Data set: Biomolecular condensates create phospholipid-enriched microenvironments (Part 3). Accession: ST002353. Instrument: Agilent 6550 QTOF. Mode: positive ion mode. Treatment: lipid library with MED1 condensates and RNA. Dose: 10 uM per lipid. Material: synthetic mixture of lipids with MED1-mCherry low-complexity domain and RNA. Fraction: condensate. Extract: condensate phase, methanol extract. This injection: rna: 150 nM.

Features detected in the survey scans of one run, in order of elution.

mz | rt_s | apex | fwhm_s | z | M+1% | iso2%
231.172 | 1536 | 5.9e3 | 26 | - | - | -
215.162 | 1536 | 4.5e3 | 31 | - | - | -
285.135 | 1536 | 3.4e3 | 7 | - | - | -
246.169 | 1536 | 3.3e3 | 15 | - | - | -
284.260 | 1536 | 2.4e3 | 5 | - | - | -
427.279 | 1537 | 1.3e4 | 96 | - | - | -
213.147 | 1537 | 1.2e4 | 63 | - | - | -
137.095 | 1537 | 5.4e3 | 36 | - | - | -
278.264 | 1537 | 5.2e3 | 12 | - | - | -
177.126 | 1537 | 4.9e3 | 22 | - | - | -
413.265 | 1537 | 3.3e3 | 24 | - | - | -
301.250 | 1537 | 3.0e3 | 20 | - | - | -
270.248 | 1537 | 2.9e3 | 20 | - | - | -
286.238 | 1537 | 2.8e3 | 6 | - | - | -
121.100 | 1537 | 2.7e3 | 10 | - | - | -
337.060 | 1538 | 1.4e4 | 30 | - | - | -
339.228 | 1538 | 6.0e3 | 7 | - | - | -
153.054 | 1538 | 3.9e3 | 19 | - | - | -
232.156 | 1538 | 3.2e3 | 13 | - | - | -
355.254 | 1538 | 2.5e3 | 9 | - | - | -
651.133 | 1539 | 3.8e3 | 13 | - | - | -
150.025 | 1539 | 3.0e3 | 22 | - | - | -
288.238 | 1539 | 2.7e3 | 7 | - | - | -
253.214 | 1540 | 6.9e3 | 19 | - | - | -
327.262 | 1540 | 4.6e3 | 22 | - | - | -
331.221 | 1540 | 3.0e3 | 13 | - | - | -
159.071 | 1540 | 2.8e3 | 12 | - | - | -
367.222 | 1541 | 2.5e4 | 449 | 1 | 26 | -
285.211 | 1541 | 1.0e4 | 57 | - | - | -
327.224 | 1541 | 1.0e4 | 7 | - | - | -
643.168 | 1541 | 6.7e3 | 21 | - | - | -
313.246 | 1541 | 4.9e3 | 22 | - | - | -
359.043 | 1541 | 4.2e3 | 16 | - | - | -
354.280 | 1541 | 3.1e3 | 13 | - | - | -
173.116 | 1541 | 2.8e3 | 8 | - | - | -
324.189 | 1541 | 2.6e3 | 10 | - | - | -
629.152 | 1542 | 8.3e3 | 26 | 1 | 30 | -
716.492 | 1542 | 3.3e3 | 19 | - | - | -
665.149 | 1542 | 2.9e3 | 13 | - | - | -
125.095 | 1543 | 3.4e3 | 11 | - | - | -
169.157 | 1543 | 2.5e3 | 14 | - | - | -
127.110 | 1543 | 2.5e3 | 7 | - | - | -
254.247 | 1543 | 1.8e3 | 10 | - | - | -
747.479 | 1544 | 4.0e3 | 22 | - | - | -
111.053 | 1544 | 2.5e3 | 9 | - | - | -
157.085 | 1545 | 4.1e3 | 18 | - | - | -
241.145 | 1545 | 3.9e3 | 11 | - | - | -
657.182 | 1545 | 2.6e3 | 11 | - | - | -
158.153 | 1545 | 2.4e3 | 12 | - | - | -
644.171 | 1545 | 2.2e3 | 7 | - | - | -
239.126 | 1546 | 8.6e3 | 7 | - | - | -
451.315 | 1546 | 3.6e3 | 20 | - | - | -
286.234 | 1546 | 3.0e3 | 11 | - | - | -
356.320 | 1546 | 2.5e3 | 6 | - | - | -
300.253 | 1546 | 1.9e3 | 5 | - | - | -
327.213 | 1547 | 1.1e4 | 16 | - | - | -
715.489 | 1547 | 5.7e3 | 30 | - | - | -
271.201 | 1547 | 4.5e3 | 13 | - | - | -
217.082 | 1547 | 3.9e3 | 26 | - | - | -
410.997 | 1547 | 2.7e3 | 14 | - | - | -
117.112 | 1548 | 1.2e4 | 18 | - | - | -
310.124 | 1548 | 4.3e3 | 14 | - | - | -
681.124 | 1548 | 3.8e3 | 12 | - | - | -
113.059 | 1548 | 3.7e3 | 23 | - | - | -
188.097 | 1548 | 2.4e3 | 10 | - | - | -
375.017 | 1549 | 2.6e3 | 12 | - | - | -
188.092 | 1549 | 2.5e3 | 7 | - | - | -
314.198 | 1550 | 3.1e3 | 8 | - | - | -
343.294 | 1550 | 2.5e3 | 16 | - | - | -
354.307 | 1550 | 2.4e3 | 10 | - | - | -
168.139 | 1550 | 2.2e3 | 7 | - | - | -
173.089 | 1551 | 1.0e4 | 42 | - | - | -
309.284 | 1551 | 5.7e3 | 24 | - | - | -
226.188 | 1551 | 5.3e3 | 9 | - | - | -
213.112 | 1551 | 5.2e3 | 22 | - | - | -
667.108 | 1551 | 4.4e3 | 14 | - | - | -
157.089 | 1551 | 3.5e3 | 7 | - | - | -
271.224 | 1551 | 3.1e3 | 21 | - | - | -
306.265 | 1551 | 2.6e3 | 10 | - | - | -
353.159 | 1551 | 2.3e3 | 12 | - | - | -
449.337 | 1551 | 2.1e3 | 11 | - | - | -
151.118 | 1551 | 2.1e3 | 5 | - | - | -
462.361 | 1551 | 5.4e3 | 27 | - | - | -
245.146 | 1551 | 3.0e3 | 7 | - | - | -
214.150 | 1551 | 2.9e3 | 20 | - | - | -
121.100 | 1551 | 2.1e3 | 7 | - | - | -
381.237 | 1552 | 2.0e4 | 52 | 1 | 23 | -
367.256 | 1552 | 1.4e4 | 62 | - | - | -
353.035 | 1552 | 1.3e4 | 17 | - | - | -
367.050 | 1552 | 8.6e3 | 19 | - | - | -
155.105 | 1552 | 7.5e3 | 33 | - | - | -
195.173 | 1552 | 6.1e3 | 30 | - | - | -
143.080 | 1552 | 4.6e3 | 20 | - | - | -
319.158 | 1552 | 3.8e3 | 14 | - | - | -
233.115 | 1552 | 3.3e3 | 19 | - | - | -
313.276 | 1552 | 3.1e3 | 16 | - | - | -
673.155 | 1552 | 2.9e3 | 8 | - | - | -
231.098 | 1552 | 2.7e3 | 15 | - | - | -
357.272 | 1552 | 2.6e3 | 18 | - | - | -
317.247 | 1552 | 2.5e3 | 11 | - | - | -
